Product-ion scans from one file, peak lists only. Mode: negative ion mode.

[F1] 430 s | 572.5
144.9(24) | 159.0(100) | 183.0(28) | 277.2(28) | 355.2(28)
411.2(36) | 483.2(24) | 511.3(27) | 567.3(26) | 572.5(44)

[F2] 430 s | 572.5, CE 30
51.0(38) | 69.0(40) | 74.3(44) | 161.6(38) | 169.3(36)
189.7(38) | 237.3(39) | 286.7(36) | 303.5(100) | 329.8(43)

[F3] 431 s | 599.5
599.5(100)

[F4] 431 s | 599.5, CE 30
54.7(7) | 56.7(7) | 62.0(100) | 80.3(7) | 149.3(7)
303.5(23) | 303.5(36) | 408.6(7) | 509.2(9) | 509.2(8)

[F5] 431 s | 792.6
792.6(100)

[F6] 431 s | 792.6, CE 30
79.0(33) | 140.0(22) | 255.2(36) | 269.2(22) | 283.3(100)
303.5(91) | 329.2(97) | 582.9(23) | 594.9(24) | 792.6(49)

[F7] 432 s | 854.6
854.6(100)

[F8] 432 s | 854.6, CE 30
79.0(13) | 259.2(11) | 283.3(85) | 303.2(100) | 303.5(21)
303.5(30) | 303.5(37) | 303.5(15) | 303.5(12) | 794.6(77)

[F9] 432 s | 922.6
922.6(100)

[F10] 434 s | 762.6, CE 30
57.8(24) | 151.7(24) | 174.4(24) | 233.2(24) | 255.2(100)
303.5(48) | 303.5(35) | 334.0(24) | 564.7(23) | 690.8(23)

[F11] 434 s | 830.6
830.6(100)

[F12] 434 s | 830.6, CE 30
79.0(16) | 279.2(27) | 281.2(100) | 283.3(15) | 303.5(22)
303.5(19) | 303.5(39) | 303.5(37) | 303.5(20) | 770.6(35)

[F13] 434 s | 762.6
159.0(88) | 411.2(40) | 511.3(41) | 566.5(100) | 567.5(34)
583.3(60) | 627.3(50) | 639.4(59) | 683.3(34) | 762.6(47)

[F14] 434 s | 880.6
880.6(100)

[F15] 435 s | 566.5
566.5(100)

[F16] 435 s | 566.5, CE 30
56.5(14) | 71.1(16) | 95.5(13) | 303.5(38) | 303.5(71)
303.5(100) | 303.5(87) | 303.5(49) | 303.5(23) | 324.7(13)

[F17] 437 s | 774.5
774.5(100)

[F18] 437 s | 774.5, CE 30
62.0(17) | 140.8(19) | 283.2(16) | 303.5(100) | 303.5(27)
303.5(20) | 327.2(33) | 464.3(17) | 505.1(16) | 774.5(21)

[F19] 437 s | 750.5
750.5(100)

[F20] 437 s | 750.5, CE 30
59.0(13) | 79.0(18) | 122.6(12) | 235.2(12) | 303.5(15)
303.5(20) | 303.5(76) | 303.5(81) | 331.3(100) | 750.5(37)

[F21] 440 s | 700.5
700.5(100)

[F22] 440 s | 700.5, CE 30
63.4(13) | 65.8(15) | 71.3(13) | 107.8(14) | 255.2(37)
281.2(95) | 303.5(17) | 303.5(100) | 303.5(69) | 700.5(30)

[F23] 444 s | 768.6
768.6(100)

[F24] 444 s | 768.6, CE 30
258.2(21) | 283.3(31) | 283.3(46) | 303.5(55) | 303.5(91)
303.5(33) | 303.5(70) | 303.5(34) | 303.6(28) | 305.2(100)

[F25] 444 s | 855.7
144.9(27) | 159.0(100) | 411.2(32) | 511.3(26) | 627.3(26)
639.4(33) | 768.6(61) | 769.6(28) | 776.6(34) | 855.7(28)

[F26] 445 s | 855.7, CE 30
79.0(100) | 107.8(25) | 140.8(20) | 163.8(19) | 168.0(51)
303.5(36) | 303.5(46) | 400.0(19) | 728.7(19) | 795.6(47)

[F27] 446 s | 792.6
159.0(100) | 411.2(33) | 627.3(29) | 639.4(38) | 750.5(95)
751.5(45) | 768.6(31) | 776.6(67) | 777.6(32) | 792.6(30)

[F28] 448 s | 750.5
750.5(100)

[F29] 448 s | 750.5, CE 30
79.0(23) | 196.0(9) | 259.2(9) | 303.2(100) | 303.5(23)
303.5(12) | 303.5(11) | 303.5(10) | 464.3(9) | 750.5(36)

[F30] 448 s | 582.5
582.5(100)

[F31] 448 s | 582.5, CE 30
63.0(13) | 65.5(16) | 69.0(14) | 75.7(13) | 133.4(14)
136.8(13) | 303.5(13) | 303.5(69) | 303.5(100) | 303.5(38)

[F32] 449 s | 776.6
776.6(100)

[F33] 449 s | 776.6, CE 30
79.0(37) | 303.5(37) | 303.5(54) | 303.5(44) | 303.5(92)
303.5(24) | 303.5(25) | 329.2(100) | 331.3(72) | 776.6(63)

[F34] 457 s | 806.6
806.6(100)

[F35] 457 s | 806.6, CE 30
71.0(17) | 75.0(18) | 114.0(16) | 255.2(100) | 283.3(73)
303.5(57) | 303.5(24) | 303.5(100) | 309.9(17) | 746.6(31)

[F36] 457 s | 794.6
794.6(100)

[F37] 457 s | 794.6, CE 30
283.3(55) | 297.8(17) | 303.5(57) | 303.5(25) | 311.3(18)
313.8(17) | 327.1(17) | 331.3(100) | 794.6(24) | 794.6(51)

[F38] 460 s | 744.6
744.6(100)

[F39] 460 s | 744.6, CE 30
79.0(9) | 140.0(6) | 281.2(100) | 283.3(38) | 303.5(5)
303.5(10) | 303.5(15) | 744.6(24)

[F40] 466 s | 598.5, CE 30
50.2(5) | 62.0(100) | 75.9(5) | 116.1(5) | 191.6(5)
303.5(33) | 303.5(6) | 306.1(5) | 322.0(5) | 371.6(5)

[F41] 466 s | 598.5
159.0(78) | 355.2(25) | 411.2(38) | 427.2(23) | 483.2(27)
511.3(32) | 567.3(24) | 581.5(100) | 582.5(39) | 598.5(35)

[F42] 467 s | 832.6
832.6(100)

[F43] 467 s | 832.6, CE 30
79.0(29) | 168.0(19) | 281.2(100) | 283.3(30) | 303.5(9)
303.5(22) | 303.5(13) | 303.5(34) | 303.5(10) | 772.6(24)

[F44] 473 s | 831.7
831.7(100)

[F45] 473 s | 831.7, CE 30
63.5(9) | 69.0(10) | 79.0(100) | 113.0(12) | 168.0(49)
303.5(41) | 303.5(11) | 303.5(54) | 303.5(23) | 771.6(45)

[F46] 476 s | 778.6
778.6(100)

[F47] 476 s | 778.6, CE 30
73.9(13) | 79.0(16) | 107.8(15) | 202.9(13) | 285.7(13)
303.5(16) | 303.5(100) | 303.5(22) | 331.3(78) | 778.6(26)

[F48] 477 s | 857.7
857.7(100)

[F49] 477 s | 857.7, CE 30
79.0(100) | 168.0(57) | 303.5(23) | 303.5(13) | 303.5(28)
303.5(20) | 303.5(23) | 303.5(11) | 303.5(5) | 797.7(46)

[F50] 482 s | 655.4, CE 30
59.0(100) | 68.4(21) | 210.8(21) | 233.9(20) | 277.2(43)
303.5(44) | 303.5(23) | 565.3(33) | 655.3(73) | 655.4(61)

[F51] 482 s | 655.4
159.0(100) | 355.2(38) | 411.2(53) | 427.2(36) | 483.2(38)
511.3(45) | 567.3(34) | 639.4(42) | 655.3(37) | 655.4(50)

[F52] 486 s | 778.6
778.6(100)

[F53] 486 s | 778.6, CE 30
70.9(45) | 83.1(44) | 119.9(42) | 147.6(42) | 272.7(47)
303.2(100) | 303.5(47) | 312.8(42) | 378.4(43) | 601.4(49)

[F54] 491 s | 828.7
828.7(100)

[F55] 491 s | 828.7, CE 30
59.0(21) | 71.0(24) | 71.5(15) | 89.0(33) | 101.0(24)
303.5(100) | 361.3(14) | 748.3(15) | 782.6(15) | 782.7(29)

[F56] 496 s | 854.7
854.7(100)

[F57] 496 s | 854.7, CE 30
71.0(54) | 89.0(74) | 95.5(33) | 101.0(75) | 119.0(37)
303.5(29) | 303.5(29) | 303.5(62) | 303.5(67) | 808.7(100)

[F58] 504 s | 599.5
491.3(100) | 492.3(41) | 493.3(13) | 527.3(5)

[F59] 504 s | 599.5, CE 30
303.5(5) | 303.5(6) | 395.1(8) | 509.2(42) | 548.7(5)
563.3(7) | 567.1(5) | 581.2(7) | 599.2(100) | 599.5(20)

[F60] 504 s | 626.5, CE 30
55.0(7) | 62.0(100) | 107.8(7) | 163.2(7) | 303.5(8)
303.5(23) | 303.5(35) | 303.5(28) | 303.5(7) | 303.5(16)
